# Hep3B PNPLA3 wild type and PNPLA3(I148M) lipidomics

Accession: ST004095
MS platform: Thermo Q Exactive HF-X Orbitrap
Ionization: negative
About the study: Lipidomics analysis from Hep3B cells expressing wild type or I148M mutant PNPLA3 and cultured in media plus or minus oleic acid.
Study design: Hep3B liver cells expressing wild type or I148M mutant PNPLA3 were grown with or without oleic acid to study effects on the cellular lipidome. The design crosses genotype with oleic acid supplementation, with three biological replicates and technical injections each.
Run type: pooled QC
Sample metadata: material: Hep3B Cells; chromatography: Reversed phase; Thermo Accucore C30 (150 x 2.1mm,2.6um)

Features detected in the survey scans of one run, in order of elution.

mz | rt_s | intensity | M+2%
982.6725 | 1038 | 5.2e4 | -
870.7039 | 1038 | 4.7e4 | -
876.6440 | 1039 | 2.1e5 | 17
781.6068 | 1039 | 9.6e4 | -
685.5053 | 1039 | 7.7e4 | -
859.7693 | 1039 | 7.4e4 | -
695.6380 | 1039 | 6.9e4 | -
974.6737 | 1039 | 4.8e4 | -
326.1874 | 1039 | 4.5e4 | -
896.6757 | 1040 | 1.7e5 | -
989.6497 | 1040 | 1.3e5 | 30
1001.8407 | 1040 | 1.2e5 | 61
1029.8686 | 1040 | 1.2e5 | -
1064.6580 | 1040 | 1.2e5 | -
820.6450 | 1040 | 9.0e4 | -
1125.8495 | 1040 | 7.9e4 | -
481.3320 | 1040 | 7.1e4 | -
710.6494 | 1040 | 6.2e4 | -
911.7060 | 1040 | 5.0e4 | -
991.9015 | 1040 | 1.8e5 | 26
1131.6407 | 1040 | 1.1e5 | 26
510.4969 | 1040 | 1.1e5 | -
997.6712 | 1040 | 8.7e4 | -
1125.6224 | 1040 | 7.0e4 | -
1675.3857 | 1040 | 5.6e4 | -
945.7281 | 1040 | 5.5e4 | -
985.6374 | 1040 | 5.1e4 | -
1059.8893 | 1041 | 1.7e5 | 28
943.6524 | 1041 | 7.7e4 | -
1199.6282 | 1041 | 6.6e4 | -
973.6704 | 1041 | 6.3e4 | -
795.6351 | 1041 | 6.0e4 | -
485.4195 | 1041 | 4.6e4 | -
780.6339 | 1042 | 1.7e5 | -
712.6455 | 1042 | 1.5e5 | -
849.6615 | 1042 | 1.1e5 | -
1057.6357 | 1042 | 7.6e4 | -
778.6384 | 1042 | 7.0e4 | -
214.4018 | 1042 | 6.8e4 | -
567.5359 | 1042 | 5.5e4 | -
859.6114 | 1042 | 5.0e4 | -
566.5597 | 1042 | 4.5e4 | -
1276.8114 | 1043 | 6.2e4 | -
821.6482 | 1043 | 5.1e4 | -
1041.6589 | 1043 | 4.4e4 | -
1193.6095 | 1043 | 4.3e4 | -
664.6249 | 1044 | 2.8e5 | 16
1063.6534 | 1044 | 2.0e5 | -
732.6124 | 1044 | 1.7e5 | -
1761.4075 | 1044 | 9.9e4 | 70
897.6794 | 1044 | 9.7e4 | -
863.7041 | 1044 | 9.4e4 | -
315.2537 | 1044 | 4.6e4 | -
860.7913 | 1044 | 4.6e4 | -
1674.3813 | 1044 | 4.6e4 | -
964.7020 | 1044 | 4.1e4 | -
1008.8971 | 1044 | 4.0e4 | -
670.5912 | 1045 | 3.5e5 | 40
634.6139 | 1045 | 2.1e5 | -
794.5964 | 1045 | 9.5e4 | 28
713.5376 | 1045 | 6.0e4 | -
1200.6310 | 1045 | 4.7e4 | -
1267.6153 | 1045 | 4.4e4 | -
859.2286 | 1045 | 4.3e4 | -
584.5322 | 1045 | 4.1e4 | -
509.4936 | 1046 | 2.9e5 | -
826.6330 | 1046 | 2.8e5 | 19
697.6098 | 1046 | 2.5e5 | 19
944.6584 | 1046 | 5.9e4 | -
876.6831 | 1046 | 5.8e4 | -
840.6499 | 1046 | 5.7e4 | -
917.6495 | 1046 | 5.3e4 | -
686.5083 | 1046 | 3.9e4 | -
710.6266 | 1047 | 1.8e5 | -
778.6160 | 1047 | 1.3e5 | -
668.6197 | 1047 | 1.1e5 | -
1011.6404 | 1047 | 4.8e4 | -
894.6197 | 1047 | 4.4e4 | -
850.6697 | 1047 | 3.9e4 | -
946.7324 | 1047 | 3.9e4 | -
1378.1070 | 1049 | 1.4e5 | 42
862.6538 | 1049 | 6.6e4 | -
662.6100 | 1050 | 6.4e4 | -
1290.1517 | 1050 | 6.4e4 | -
764.6031 | 1052 | 5.2e4 | -
870.7037 | 1053 | 1.9e5 | -
938.6875 | 1054 | 6.6e4 | -
747.6284 | 1055 | 1.9e5 | -
792.6183 | 1055 | 3.9e4 | -
1046.7731 | 1056 | 4.4e4 | -
706.6356 | 1057 | 3.2e5 | 17
774.6225 | 1057 | 2.6e5 | 17
867.6685 | 1057 | 7.2e4 | -
723.6258 | 1057 | 4.4e4 | -
852.6489 | 1058 | 2.5e5 | -
814.6350 | 1058 | 1.9e5 | 20
758.6084 | 1059 | 6.5e4 | -
784.6227 | 1060 | 1.4e5 | -
214.4059 | 1060 | 5.3e4 | -
748.6158 | 1060 | 4.8e4 | -
